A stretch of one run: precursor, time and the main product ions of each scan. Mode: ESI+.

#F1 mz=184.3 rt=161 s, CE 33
108.9	12
109.8	100
157.0	3
166.2	8
167.0	34

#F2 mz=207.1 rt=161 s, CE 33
105.0	6
122.1	5
123.1	5
133.0	6
149.2	6
151.1	12
162.2	5
163.1	5
164.5	6
170.9	38
171.8	8
174.0	64
174.9	16
186.2	8
188.2	100
189.1	97
190.0	20
191.9	10

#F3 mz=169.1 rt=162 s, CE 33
141.2	3
150.0	23
151.0	100
152.0	2

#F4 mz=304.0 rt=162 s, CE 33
111.1	3
199.0	25
285.5	4
286.3	15
286.9	100

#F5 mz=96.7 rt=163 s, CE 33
69.0	1
96.9	100

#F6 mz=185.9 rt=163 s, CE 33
110.0	100
110.9	7
112.0	3
138.9	5
149.1	2
152.9	3
153.8	9
156.9	6
167.1	51
168.1	16
169.0	15

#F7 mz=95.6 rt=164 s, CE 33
95.0	100
95.9	95

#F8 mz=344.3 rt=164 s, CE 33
327.2	100

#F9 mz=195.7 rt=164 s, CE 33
163.1	35
164.0	100
177.1	11
178.1	8
179.1	3
181.1	2
181.8	4

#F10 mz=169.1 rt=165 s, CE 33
141.1	7
150.0	32
150.9	100
151.9	19

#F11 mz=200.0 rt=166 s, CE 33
154.1	100
183.1	9

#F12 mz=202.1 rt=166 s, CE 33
154.1	5
155.1	27
156.1	100
184.1	4
185.0	9

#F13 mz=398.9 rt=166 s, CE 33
153.9	16
200.0	100

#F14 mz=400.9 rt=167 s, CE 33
154.0	14
155.0	8
156.0	2
200.0	100
201.0	84
202.1	14
288.3	2

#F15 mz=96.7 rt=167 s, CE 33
96.0	34
96.9	100

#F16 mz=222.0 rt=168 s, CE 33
84.0	7
132.0	3
149.1	3
152.9	3
159.0	12
160.2	4
161.1	8
163.1	5
165.0	4
175.1	7
177.2	8
178.2	7
179.1	3
188.9	3
194.0	3
203.1	16
204.1	100
205.1	17

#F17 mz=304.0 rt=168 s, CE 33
199.1	20
223.1	9
224.1	4
225.2	9
259.3	3
260.0	3
271.0	3
272.1	3
285.3	5
286.8	100

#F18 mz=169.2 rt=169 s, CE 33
141.2	9
150.1	35
151.1	100
152.0	93

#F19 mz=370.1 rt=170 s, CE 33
176.9	4
335.2	100
353.0	6

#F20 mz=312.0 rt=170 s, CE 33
162.8	8
258.9	2
295.0	100

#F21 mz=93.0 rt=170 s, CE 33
61.0	7
74.9	6
75.9	1
90.9	3
93.0	100

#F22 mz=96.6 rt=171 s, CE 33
95.9	84
97.0	100

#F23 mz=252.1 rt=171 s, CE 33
235.0	100

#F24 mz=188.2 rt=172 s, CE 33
171.0	100

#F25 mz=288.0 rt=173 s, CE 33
149.1	3
160.9	11
171.1	2
180.2	7
199.1	2
217.0	12
235.0	19
252.2	9
252.9	92
269.1	2
270.2	15
271.0	100

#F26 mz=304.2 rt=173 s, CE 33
171.1	2
172.0	2
199.1	21
285.4	4
286.2	14
286.9	100

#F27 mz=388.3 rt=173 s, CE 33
371.2	100

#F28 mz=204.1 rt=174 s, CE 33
168.9	2
185.1	6
186.1	13
187.1	100

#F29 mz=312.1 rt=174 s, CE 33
145.1	2
162.9	9
294.9	100

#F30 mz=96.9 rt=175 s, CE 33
52.9	1
55.1	1
68.9	1
78.9	1
96.8	100

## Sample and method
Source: Nicotiana tabacum
Material: leaf
Method: LC-MS positive ion mode, Thermo LTQ
Strain: White Burley
Title: M-CMV infected Nicotiana tabacum
